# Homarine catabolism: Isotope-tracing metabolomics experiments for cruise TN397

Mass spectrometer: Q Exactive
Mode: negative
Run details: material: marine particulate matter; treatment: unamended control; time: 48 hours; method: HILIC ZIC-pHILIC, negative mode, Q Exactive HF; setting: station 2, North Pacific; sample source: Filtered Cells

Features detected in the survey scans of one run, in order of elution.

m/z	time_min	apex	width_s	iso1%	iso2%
157.0115	16.73	5.1e4	56	-	-
96.0557	16.75	1.8e5	13	-	-
107.0369	16.75	9.0e4	11	-	-
188.0937	16.75	5.0e4	6	-	-
217.0728	16.75	4.5e4	9	-	-
61.0166	16.76	5.4e5	10	-	-
127.0391	16.76	4.7e4	23	-	-
61.0174	16.78	5.4e5	4	-	-
199.0737	16.78	5.6e4	15	-	-
167.0569	16.78	4.9e4	15	-	-
61.0272	16.79	9.1e4	24	-	-
134.8938	16.84	1.3e5	13	-	-
136.8908	16.84	4.8e4	36	-	-
107.0491	16.86	5.3e4	37	-	-
150.0665	16.87	2.5e5	4	-	-
61.0016	16.92	3.5e5	7	-	-
207.9530	16.93	4.6e4	9	-	-
92.0495	17.00	1.3e5	354	-	-
214.0807	17.00	1.0e5	31	-	-
61.0431	17.00	4.6e4	19	-	-
76.9902	17.01	3.8e5	72	-	-
96.9590	17.03	5.3e5	28	-	-
129.0912	17.06	1.4e5	37	-	-
151.0393	17.06	4.9e4	15	-	-
148.0509	17.09	5.7e5	6	7	-
105.0448	17.09	5.7e5	12	-	-
122.0350	17.09	5.6e5	10	-	-
120.0558	17.09	5.5e5	11	-	-
131.0355	17.09	5.2e5	6	6	22
134.0351	17.09	4.9e5	12	11	-
121.0510	17.09	4.6e5	10	-	-
130.0401	17.09	4.0e5	10	-	-
110.0350	17.09	3.9e5	14	-	-
107.0241	17.09	3.9e5	10	-	-
66.0085	17.09	3.9e5	6	-	-
118.0401	17.09	3.7e5	11	-	-
133.0510	17.09	3.3e5	12	-	-
157.0513	17.09	3.3e5	6	-	-
159.0670	17.09	3.2e5	10	-	-
171.0670	17.09	3.1e5	10	-	-
108.0193	17.09	3.0e5	10	-	-
150.0665	17.09	3.0e5	14	-	-
175.0620	17.09	2.8e5	6	9	-
147.0668	17.09	2.7e5	6	-	-
121.0398	17.09	2.6e5	10	-	-
93.0083	17.09	2.5e5	14	-	-
162.0667	17.09	2.1e5	10	-	-
138.0665	17.09	1.9e5	8	-	-
149.0461	17.09	1.8e5	10	-	-
172.0623	17.09	1.7e5	6	-	-
96.0557	17.09	1.5e5	10	-	-
160.0510	17.09	1.4e5	11	-	-
116.0244	17.09	1.4e5	14	-	-
161.0462	17.09	1.3e5	10	-	-
146.0352	17.09	1.2e5	6	-	-
135.0555	17.09	1.1e5	10	-	-
173.0463	17.09	1.1e5	14	-	-
190.0730	17.09	1.0e5	7	-	-
135.0303	17.09	9.7e4	6	-	-
135.0668	17.09	9.6e4	6	-	-
174.0668	17.09	9.1e4	6	-	-
162.0779	17.09	8.3e4	9	-	-
216.0890	17.09	8.2e4	10	-	-
183.0671	17.09	7.4e4	10	-	-
188.0574	17.09	7.3e4	7	-	-
147.0304	17.09	7.0e4	10	-	-
151.0618	17.09	6.8e4	8	-	-
193.0728	17.09	6.4e4	21	-	-
142.0403	17.09	6.2e4	14	-	-
200.0939	17.09	6.1e4	18	-	-
154.0615	17.09	6.1e4	10	-	-
174.0780	17.09	5.4e4	14	-	-
158.0716	17.09	5.0e4	8	-	-
211.0736	17.09	4.9e4	7	-	-
176.0460	17.09	4.9e4	18	-	-
123.0303	17.09	4.6e4	8	-	-
80.0242	17.09	4.6e4	14	-	-
81.0447	17.11	4.4e5	25	-	-
163.0619	17.11	4.2e5	10	9	-
61.0174	17.11	4.1e5	10	-	-
90.0087	17.11	3.1e5	12	-	-
76.9869	17.11	2.8e5	10	-	-
186.0781	17.11	2.2e5	10	-	-
65.9974	17.11	2.2e5	6	-	-
189.0779	17.11	1.8e5	10	-	-
144.0559	17.11	1.7e5	11	-	-
177.0777	17.11	1.5e5	15	-	-
119.0242	17.11	1.4e5	12	-	-
84.0192	17.11	1.3e5	6	-	-
89.0134	17.11	1.3e5	15	-	-
140.0457	17.11	1.2e5	6	-	-
108.0557	17.11	1.2e5	14	-	-
202.0733	17.11	1.2e5	10	-	-
198.0782	17.11	1.2e5	10	-	-
187.0621	17.11	1.1e5	14	-	-
161.0826	17.11	1.1e5	4	-	-
120.0194	17.11	1.1e5	14	-	-
164.0459	17.11	1.0e5	7	-	-
160.0622	17.11	9.1e4	6	-	-
150.0301	17.11	9.0e4	13	-	-
